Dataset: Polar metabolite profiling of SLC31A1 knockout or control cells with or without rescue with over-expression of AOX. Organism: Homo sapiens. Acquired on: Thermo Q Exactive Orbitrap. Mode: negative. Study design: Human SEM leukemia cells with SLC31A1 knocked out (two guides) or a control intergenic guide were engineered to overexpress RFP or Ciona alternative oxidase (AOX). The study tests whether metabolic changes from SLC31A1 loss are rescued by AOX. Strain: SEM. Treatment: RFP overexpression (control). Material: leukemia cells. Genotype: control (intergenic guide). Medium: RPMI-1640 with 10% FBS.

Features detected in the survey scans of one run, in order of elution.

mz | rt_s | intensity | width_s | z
331.031 | 591 | 1.4e5 | 12 | -
324.033 | 591 | 1.3e5 | 10 | 1
154.981 | 591 | 1.1e5 | 6 | -
423.115 | 591 | 1.0e5 | 22 | -
381.544 | 591 | 8.6e4 | 10 | -
465.070 | 591 | 8.5e4 | 13 | -
467.005 | 591 | 7.6e4 | 12 | -
481.039 | 592 | 1.7e5 | 13 | 2
318.095 | 592 | 1.1e5 | 13 | -
245.972 | 592 | 1.3e6 | 12 | -
390.037 | 592 | 9.9e5 | 13 | -
119.035 | 592 | 9.8e5 | 18 | -
425.004 | 592 | 6.4e5 | 10 | -
428.028 | 592 | 6.3e5 | 13 | 1
443.014 | 592 | 5.4e5 | 12 | 1
78.959 | 592 | 5.0e5 | 18 | -
165.020 | 592 | 4.6e5 | 525 | -
447.991 | 592 | 3.9e5 | 14 | -
211.035 | 592 | 3.7e5 | 19 | -
100.012 | 592 | 3.1e5 | 22 | -
217.016 | 592 | 2.9e5 | 16 | -
200.998 | 592 | 2.5e5 | 12 | -
347.043 | 592 | 2.2e5 | 9 | -
118.023 | 592 | 2.2e5 | 9 | -
533.066 | 592 | 2.2e5 | 6 | 1
395.027 | 592 | 1.5e5 | 18 | -
249.026 | 592 | 1.5e5 | 16 | -
329.052 | 592 | 1.3e5 | 25 | -
158.925 | 592 | 1.3e5 | 10 | -
658.035 | 592 | 1.2e5 | 13 | -
89.013 | 592 | 1.2e5 | 13 | -
281.028 | 592 | 1.1e5 | 19 | -
854.062 | 592 | 1.0e5 | 12 | -
371.048 | 592 | 9.6e4 | 4 | -
513.091 | 592 | 9.2e4 | 19 | -
483.080 | 592 | 7.7e4 | 4 | -
313.045 | 592 | 7.6e4 | 4 | -
323.029 | 593 | 1.3e6 | 12 | -
607.079 | 593 | 9.3e5 | 11 | 1
515.056 | 593 | 1.7e5 | 12 | -
578.961 | 593 | 1.4e5 | 18 | -
461.025 | 593 | 1.4e5 | 12 | -
617.034 | 593 | 1.4e5 | 9 | 1
599.020 | 593 | 1.2e5 | 12 | -
502.981 | 593 | 1.1e5 | 4 | -
520.991 | 593 | 1.1e5 | 15 | -
397.044 | 593 | 9.1e4 | 14 | -
635.049 | 593 | 8.3e4 | 28 | -
112.012 | 594 | 6.3e5 | 27 | -
130.999 | 594 | 5.9e5 | 24 | -
177.041 | 594 | 2.8e5 | 22 | -
559.098 | 594 | 1.4e5 | 9 | 1
454.093 | 594 | 1.3e5 | 18 | -
177.004 | 594 | 1.3e5 | 18 | -
465.089 | 594 | 1.3e5 | 12 | -
321.066 | 594 | 1.2e5 | 13 | -
875.038 | 594 | 1.2e5 | 6 | -
512.090 | 594 | 1.1e5 | 12 | -
231.015 | 594 | 1.1e5 | 12 | -
171.067 | 594 | 1.0e5 | 45 | -
205.035 | 594 | 9.1e4 | 12 | -
345.084 | 594 | 8.0e4 | 13 | -
530.100 | 594 | 7.9e4 | 16 | -
230.067 | 595 | 8.2e4 | 9 | -
302.534 | 595 | 7.9e5 | 13 | -
453.089 | 595 | 6.4e5 | 46 | -
73.030 | 595 | 4.7e5 | 24 | -
191.030 | 595 | 3.4e5 | 9 | -
129.015 | 595 | 3.1e5 | 12 | -
466.003 | 595 | 2.3e5 | 15 | -
96.977 | 595 | 2.1e5 | 421 | -
174.013 | 595 | 1.9e5 | 21 | -
140.983 | 595 | 1.9e5 | 24 | -
207.051 | 595 | 1.8e5 | 12 | -
405.030 | 595 | 1.5e5 | 27 | -
161.036 | 595 | 1.4e5 | 21 | -
118.030 | 595 | 1.3e5 | 27 | -
367.090 | 595 | 1.3e5 | 64 | -
94.030 | 595 | 1.3e5 | 13 | -
361.041 | 595 | 1.2e5 | 18 | -
449.990 | 595 | 1.1e5 | 10 | -
84.017 | 595 | 1.1e5 | 7 | -
448.005 | 595 | 1.1e5 | 12 | -
525.111 | 595 | 8.3e4 | 4 | -
112.988 | 597 | 6.8e5 | 18 | -
454.572 | 597 | 1.7e5 | 6 | -
129.059 | 597 | 1.1e5 | 7 | -
541.085 | 597 | 1.1e5 | 12 | -
303.536 | 597 | 1.0e5 | 4 | -
185.987 | 597 | 9.2e4 | 15 | -
159.030 | 597 | 9.1e4 | 13 | -
183.007 | 597 | 9.0e4 | 7 | -
231.051 | 598 | 1.6e6 | 9 | 1
424.043 | 598 | 1.1e6 | 9 | -
406.032 | 598 | 9.1e5 | 12 | -
417.053 | 598 | 6.7e5 | 10 | -
440.999 | 598 | 4.4e5 | 6 | 1
422.989 | 598 | 1.4e5 | 9 | -
120.999 | 598 | 1.3e5 | 31 | -
343.078 | 598 | 1.3e5 | 22 | -
129.056 | 598 | 1.2e5 | 25 | -
459.008 | 598 | 1.2e5 | 9 | -
361.020 | 598 | 9.7e4 | 9 | -
202.072 | 598 | 9.2e4 | 12 | -
140.035 | 598 | 8.9e4 | 47 | -
161.046 | 598 | 8.6e4 | 7 | -
258.039 | 598 | 8.6e4 | 6 | -
102.020 | 598 | 8.6e4 | 30 | -
124.994 | 598 | 8.2e4 | 7 | -
294.994 | 598 | 7.4e4 | 3 | -
439.034 | 599 | 7.6e4 | 10 | -
154.003 | 600 | 1.8e5 | 9 | -
613.144 | 600 | 1.6e5 | 9 | 1
582.110 | 600 | 1.2e5 | 9 | 1
150.002 | 600 | 1.1e5 | 45 | -
151.051 | 600 | 7.8e4 | 13 | -
185.010 | 600 | 7.8e4 | 12 | -
399.042 | 601 | 7.1e5 | 16 | 1
320.063 | 601 | 4.2e5 | 30 | -
72.993 | 601 | 2.8e5 | 10 | -
118.998 | 601 | 2.7e5 | 9 | -
531.051 | 601 | 1.2e5 | 9 | -
600.121 | 601 | 1.1e5 | 8 | -
377.035 | 601 | 9.7e4 | 10 | -
144.030 | 601 | 8.7e4 | 15 | -
257.982 | 602 | 4.3e5 | 3 | -
593.101 | 602 | 1.1e5 | 21 | -
602.988 | 602 | 9.0e4 | 6 | -
259.986 | 602 | 8.8e4 | 6 | -
85.030 | 603 | 1.4e6 | 12 | -
201.004 | 603 | 8.9e5 | 21 | -
251.041 | 603 | 1.9e5 | 29 | -
479.086 | 603 | 1.6e5 | 25 | -
755.081 | 603 | 1.4e5 | 10 | -
549.094 | 603 | 1.3e5 | 18 | -
285.026 | 603 | 1.2e5 | 27 | -
223.025 | 603 | 1.0e5 | 12 | -
74.991 | 603 | 8.8e4 | 9 | -
94.030 | 603 | 8.4e4 | 17 | -
76.012 | 604 | 4.1e5 | 17 | -
598.104 | 604 | 1.8e5 | 9 | 1
233.011 | 604 | 1.3e5 | 13 | -
77.013 | 604 | 9.3e4 | 12 | -
456.993 | 605 | 1.9e5 | 7 | 1
438.983 | 605 | 1.9e5 | 12 | 1
208.018 | 606 | 1.6e6 | 17 | 1
634.048 | 606 | 4.4e5 | 14 | -
72.993 | 606 | 3.0e5 | 32 | -
189.022 | 606 | 1.7e5 | 12 | -
207.025 | 606 | 1.7e5 | 12 | -
163.018 | 606 | 1.3e5 | 11 | -
438.023 | 606 | 1.3e5 | 9 | -
656.027 | 606 | 1.2e5 | 18 | -
175.032 | 606 | 1.1e5 | 11 | -
335.074 | 606 | 9.0e4 | 15 | -
452.993 | 607 | 8.9e4 | 12 | -
263.089 | 607 | 8.1e4 | 11 | -
437.020 | 607 | 7.3e5 | 12 | -
228.997 | 607 | 4.6e5 | 17 | -
197.995 | 607 | 2.1e5 | 32 | -
154.003 | 607 | 1.5e5 | 14 | -
421.025 | 607 | 1.4e5 | 18 | -
310.989 | 607 | 1.1e5 | 9 | -
242.031 | 607 | 1.0e5 | 11 | -
459.002 | 609 | 9.6e4 | 11 | -
197.977 | 610 | 1.7e5 | 11 | -
135.986 | 610 | 1.3e5 | 38 | -
163.032 | 610 | 1.1e5 | 8 | -
387.058 | 610 | 1.1e5 | 47 | -
325.079 | 610 | 8.2e4 | 11 | -
232.046 | 611 | 9.8e4 | 14 | -
257.982 | 612 | 3.4e5 | 3 | -
302.052 | 612 | 3.3e5 | 31 | 1
455.085 | 612 | 1.7e5 | 9 | -
153.990 | 612 | 1.4e5 | 18 | -
189.021 | 612 | 1.3e5 | 17 | -
175.032 | 612 | 1.2e5 | 11 | -
262.057 | 612 | 1.2e5 | 12 | -
287.041 | 612 | 1.2e5 | 12 | -
366.069 | 612 | 1.1e5 | 12 | -
347.041 | 612 | 8.9e4 | 9 | -
338.045 | 612 | 8.5e4 | 15 | -
449.074 | 612 | 8.3e4 | 30 | -
426.098 | 612 | 8.3e4 | 32 | -
485.079 | 612 | 8.1e4 | 9 | -
127.004 | 613 | 1.3e6 | 11 | -
112.988 | 613 | 5.6e5 | 9 | -
399.058 | 613 | 1.5e5 | 23 | -
142.015 | 613 | 1.4e5 | 33 | -
185.112 | 613 | 7.9e4 | 17 | -
71.014 | 615 | 3.7e5 | 11 | -
129.056 | 615 | 1.1e5 | 45 | -
103.004 | 616 | 9.1e5 | 14 | -
337.042 | 616 | 6.3e5 | 17 | -
88.988 | 616 | 5.5e5 | 82 | -
385.027 | 616 | 2.0e5 | 20 | -
197.977 | 616 | 1.9e5 | 14 | -
407.009 | 616 | 1.6e5 | 20 | -
351.094 | 616 | 1.3e5 | 32 | 1
294.084 | 616 | 1.3e5 | 38 | -
175.017 | 616 | 1.2e5 | 15 | -
205.036 | 616 | 1.1e5 | 26 | -
229.977 | 616 | 1.0e5 | 20 | -
369.032 | 618 | 2.6e5 | 15 | -
361.023 | 618 | 1.9e5 | 17 | -
363.002 | 618 | 1.5e6 | 12 | 1
394.032 | 618 | 3.9e5 | 14 | -
362.006 | 618 | 3.9e5 | 12 | -
431.084 | 618 | 3.6e5 | 24 | -
86.025 | 618 | 1.9e5 | 20 | -
355.016 | 618 | 1.4e5 | 14 | -
387.042 | 618 | 1.1e5 | 18 | -
84.009 | 618 | 9.5e4 | 12 | -
124.040 | 618 | 8.1e4 | 23 | -
242.177 | 618 | 8.0e4 | 23 | -
397.100 | 618 | 7.4e4 | 8 | -
172.025 | 619 | 1.8e5 | 23 | -
154.003 | 619 | 1.4e5 | 21 | -
408.087 | 619 | 1.3e5 | 26 | -
463.074 | 619 | 1.3e5 | 13 | -
116.983 | 619 | 9.2e4 | 29 | -
129.092 | 619 | 9.1e4 | 23 | -
524.000 | 619 | 7.9e4 | 14 | -
288.997 | 619 | 7.7e4 | 13 | -
377.018 | 621 | 9.9e5 | 14 | -
407.084 | 621 | 6.9e5 | 32 | -
396.032 | 621 | 2.0e5 | 13 | -
221.031 | 621 | 1.3e5 | 13 | -
350.039 | 621 | 1.1e5 | 11 | -
185.082 | 621 | 8.7e4 | 21 | -
382.551 | 621 | 8.2e4 | 12 | -
229.012 | 621 | 7.5e4 | 9 | -
527.070 | 622 | 1.1e5 | 14 | -
329.052 | 622 | 9.4e4 | 16 | -
78.959 | 622 | 6.2e5 | 9 | -
112.988 | 622 | 4.3e5 | 8 | -
376.021 | 622 | 2.9e5 | 12 | -
198.986 | 622 | 2.3e5 | 52 | -
197.996 | 622 | 2.1e5 | 24 | -
171.997 | 622 | 1.8e5 | 11 | -
378.021 | 622 | 1.5e5 | 11 | -
200.986 | 622 | 1.3e5 | 41 | -
115.040 | 622 | 1.3e5 | 38 | -
199.025 | 622 | 1.0e5 | 24 | -
365.017 | 622 | 8.9e4 | 9 | -
87.045 | 622 | 8.1e4 | 26 | -
241.036 | 622 | 8.1e4 | 39 | -
271.046 | 624 | 8.1e4 | 18 | -
261.949 | 624 | 6.5e5 | 18 | -
322.045 | 624 | 4.7e5 | 11 | -
333.060 | 624 | 3.9e5 | 10 | 1
135.019 | 624 | 2.2e5 | 11 | -
187.025 | 624 | 2.0e5 | 21 | -
197.978 | 624 | 1.9e5 | 14 | -
309.047 | 624 | 1.8e5 | 26 | -
194.947 | 624 | 1.4e5 | 14 | -
176.936 | 624 | 1.4e5 | 14 | -
275.022 | 624 | 1.2e5 | 5 | -
121.041 | 624 | 1.1e5 | 33 | -
231.015 | 624 | 9.2e4 | 9 | -
307.008 | 624 | 8.7e4 | 11 | -
509.060 | 624 | 8.2e4 | 20 | -
166.055 | 624 | 8.0e4 | 24 | -
259.023 | 625 | 1.4e5 | 12 | -
349.023 | 625 | 1.5e6 | 11 | 1
395.028 | 625 | 1.5e6 | 13 | -
134.018 | 625 | 9.0e5 | 12 | -
461.058 | 625 | 7.4e5 | 12 | 1
319.012 | 625 | 6.8e5 | 8 | 1
295.068 | 625 | 6.0e5 | 23 | 1
348.026 | 625 | 4.3e5 | 11 | -
273.073 | 625 | 3.8e5 | 11 | 1
345.059 | 625 | 3.4e5 | 11 | -
507.044 | 625 | 2.7e5 | 6 | 1
279.036 | 625 | 2.4e5 | 24 | -
333.028 | 625 | 2.3e5 | 6 | -
318.016 | 625 | 2.1e5 | 6 | -
257.031 | 625 | 1.8e5 | 14 | -
365.074 | 625 | 1.8e5 | 37 | -
539.070 | 625 | 1.7e5 | 15 | -
389.074 | 625 | 1.6e5 | 23 | -
243.063 | 625 | 1.6e5 | 12 | -
459.079 | 625 | 1.6e5 | 20 | -
305.033 | 625 | 1.3e5 | 8 | -
321.028 | 625 | 1.3e5 | 19 | -
365.036 | 625 | 1.2e5 | 11 | -
279.073 | 625 | 1.2e5 | 12 | -
511.076 | 625 | 1.2e5 | 36 | -
421.063 | 625 | 1.1e5 | 23 | 1
125.995 | 625 | 1.1e5 | 30 | -
133.019 | 625 | 1.1e5 | 11 | -
356.063 | 625 | 9.6e4 | 12 | -
116.007 | 625 | 9.5e4 | 12 | -
224.981 | 625 | 9.0e4 | 8 | -
522.977 | 625 | 8.5e4 | 11 | -
523.072 | 625 | 7.8e4 | 11 | -
521.059 | 627 | 1.1e5 | 15 | -
303.036 | 627 | 9.1e5 | 12 | 1
259.046 | 627 | 2.7e5 | 14 | -
465.091 | 627 | 1.3e5 | 15 | -
215.033 | 627 | 1.2e5 | 11 | -
304.992 | 627 | 8.6e4 | 8 | -
363.058 | 627 | 8.1e4 | 9 | -
437.076 | 628 | 8.1e4 | 12 | -
180.060 | 629 | 9.0e5 | 14 | -
125.024 | 629 | 2.6e5 | 17 | -
379.069 | 629 | 2.4e5 | 21 | -
201.041 | 629 | 1.6e5 | 27 | -
222.062 | 629 | 1.4e5 | 8 | -
326.975 | 629 | 1.4e5 | 22 | -
213.041 | 629 | 1.3e5 | 12 | -
538.060 | 629 | 9.1e4 | 5 | -
195.030 | 629 | 8.5e4 | 12 | -
84.009 | 629 | 8.4e4 | 11 | -
392.016 | 630 | 1.5e6 | 8 | -
136.033 | 630 | 1.5e6 | 5 | -
323.063 | 630 | 1.1e6 | 29 | -
161.046 | 630 | 8.5e5 | 15 | -
275.041 | 630 | 7.3e5 | 16 | 1
391.033 | 630 | 5.2e5 | 3 | -
537.054 | 630 | 4.4e5 | 9 | -
168.991 | 630 | 3.9e5 | 11 | -
521.115 | 630 | 1.9e5 | 16 | -
322.050 | 630 | 1.9e5 | 8 | -
503.055 | 630 | 1.8e5 | 2 | -
481.065 | 630 | 1.6e5 | 17 | -
151.994 | 630 | 1.6e5 | 36 | -
536.058 | 630 | 1.6e5 | 6 | -
493.064 | 630 | 1.2e5 | 38 | -
108.000 | 630 | 9.8e4 | 9 | -
328.938 | 630 | 9.4e4 | 14 | -
362.085 | 630 | 9.3e4 | 8 | -
453.034 | 630 | 7.6e4 | 9 | -
357.970 | 631 | 1.3e5 | 12 | -
391.089 | 632 | 3.8e5 | 14 | -
324.066 | 632 | 1.4e5 | 18 | -
159.030 | 632 | 1.2e5 | 14 | -
375.058 | 632 | 1.0e5 | 18 | -
395.064 | 632 | 8.3e4 | 9 | -
239.004 | 632 | 7.6e4 | 5 | -
248.049 | 632 | 7.5e4 | 9 | -
272.041 | 633 | 8.1e4 | 11 | -
426.982 | 633 | 8.0e4 | 8 | -
127.004 | 633 | 1.1e6 | 29 | -
134.988 | 633 | 5.3e5 | 6 | -
579.103 | 633 | 2.3e5 | 11 | -
249.062 | 633 | 2.3e5 | 14 | -
239.078 | 633 | 1.7e5 | 12 | -
145.051 | 633 | 1.5e5 | 56 | -
108.992 | 633 | 1.1e5 | 30 | -
386.017 | 633 | 9.8e4 | 14 | -
221.060 | 633 | 9.6e4 | 6 | -
310.989 | 633 | 9.6e4 | 44 | -
531.084 | 634 | 1.3e5 | 12 | -
88.988 | 635 | 9.8e5 | 8 | -
247.046 | 635 | 5.3e5 | 16 | -
100.040 | 635 | 3.7e5 | 322 | -
124.994 | 635 | 1.1e5 | 8 | -
262.057 | 635 | 1.1e5 | 10 | -
157.087 | 635 | 1.0e5 | 36 | -
262.029 | 635 | 8.7e4 | 12 | -
157.012 | 636 | 4.1e5 | 32 | -
115.077 | 636 | 1.9e5 | 489 | -
135.042 | 636 | 1.5e5 | 20 | -
286.920 | 636 | 1.2e5 | 44 | -
241.218 | 636 | 7.5e4 | 11 | -
422.964 | 637 | 2.3e5 | 23 | -
422.088 | 637 | 7.5e4 | 24 | -
135.025 | 638 | 1.5e6 | 9 | -
456.993 | 638 | 9.9e5 | 20 | -
261.025 | 638 | 9.4e5 | 9 | -
134.988 | 638 | 8.1e5 | 6 | -
209.019 | 638 | 7.4e5 | 18 | -
351.038 | 638 | 6.9e5 | 37 | -
228.997 | 638 | 6.5e5 | 38 | -
135.023 | 638 | 5.8e5 | 11 | -
307.048 | 638 | 5.7e5 | 17 | -
135.039 | 638 | 4.4e5 | 6 | -
207.004 | 638 | 2.9e5 | 12 | -
467.085 | 638 | 2.3e5 | 22 | 1
332.063 | 638 | 2.2e5 | 6 | -
459.001 | 638 | 2.0e5 | 19 | -
452.993 | 638 | 1.6e5 | 14 | 1
74.001 | 638 | 1.4e5 | 15 | -
206.935 | 638 | 1.3e5 | 18 | -
497.057 | 638 | 1.3e5 | 14 | -
424.055 | 638 | 1.2e5 | 26 | -
438.982 | 639 | 2.6e5 | 17 | 1
306.052 | 639 | 1.3e5 | 17 | -
423.252 | 639 | 8.3e4 | 8 | -
217.036 | 639 | 1.5e6 | 15 | 1
87.009 | 639 | 1.0e6 | 9 | -
279.053 | 639 | 5.3e5 | 9 | 1
108.004 | 639 | 3.2e5 | 60 | -
416.041 | 639 | 2.9e5 | 19 | -
350.042 | 639 | 2.5e5 | 8 | -
197.009 | 639 | 2.2e5 | 11 | -
116.035 | 639 | 2.2e5 | 130 | -
534.969 | 639 | 1.6e5 | 12 | 1
437.006 | 639 | 1.4e5 | 9 | -
